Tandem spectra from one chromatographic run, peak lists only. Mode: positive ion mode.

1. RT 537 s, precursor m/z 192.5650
107.0072 2
111.9989 4
121.0046 31
128.0193 6
130.0099 100
135.0210 2
139.0152 20
142.0196 3
144.0242 11
149.0235 8
151.0273 4
153.0256 17
158.0414 7
167.0415 3
177.0548 2

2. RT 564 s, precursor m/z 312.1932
104.9106 28
120.1135 31
129.0694 36
182.7958 35
256.8763 32
312.1930 100

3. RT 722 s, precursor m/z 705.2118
91.0574 100
92.0569 10
93.0542 10
114.0733 12
149.0451 8
167.0556 26
223.0638 32
224.0642 17
225.0429 20
225.0618 12
226.0445 13
227.0409 9
268.9791 7
285.0093 31
286.0099 25
287.0063 16
288.0074 7
299.0608 36
300.0609 31
301.0591 33
302.0598 11
355.0703 35
356.0706 48
357.0692 44
358.0678 41
359.0284 26
360.0290 30
361.0266 44
362.0257 26
372.1030 14
373.1029 15
374.0954 12
375.0793 9
430.0925 15
431.0879 12
432.0878 20

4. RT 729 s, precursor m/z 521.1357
91.0574 45
92.0568 3
93.0544 4
114.0736 4
149.0449 19
150.0458 3
151.0409 4
167.0555 63
168.0561 10
169.0518 16
190.0712 2
223.0638 5
225.0429 7
227.0404 5
239.0949 9
241.0923 7
281.0511 7
282.0516 2
283.0300 7
283.0522 4
284.0315 5
285.0290 10
299.0619 87
300.0624 39
301.0596 100
344.9754 9
345.9765 7
346.9745 28
359.0289 3
360.0285 3
361.0269 8
369.9898 3
385.1777 7
415.0369 3
416.0403 2
417.0359 15

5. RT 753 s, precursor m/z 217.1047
80.9480 37
87.9771 3
90.9767 11
107.9669 1
134.0709 2
135.0663 2
135.0785 1
149.0819 1
158.0714 1
174.9918 1
175.0978 3
176.0923 1
176.1057 1
177.1014 1
190.1084 1
200.1054 3
217.1047 100

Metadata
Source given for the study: environmental samples
Acquired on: Q Exactive
Preparation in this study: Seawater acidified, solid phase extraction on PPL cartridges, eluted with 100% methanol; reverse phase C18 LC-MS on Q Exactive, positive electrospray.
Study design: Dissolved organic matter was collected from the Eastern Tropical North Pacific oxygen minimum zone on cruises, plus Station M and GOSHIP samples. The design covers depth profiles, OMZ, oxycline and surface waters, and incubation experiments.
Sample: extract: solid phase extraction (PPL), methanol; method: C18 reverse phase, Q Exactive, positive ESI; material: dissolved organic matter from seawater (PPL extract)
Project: Lab ETNP 2017 and 2018
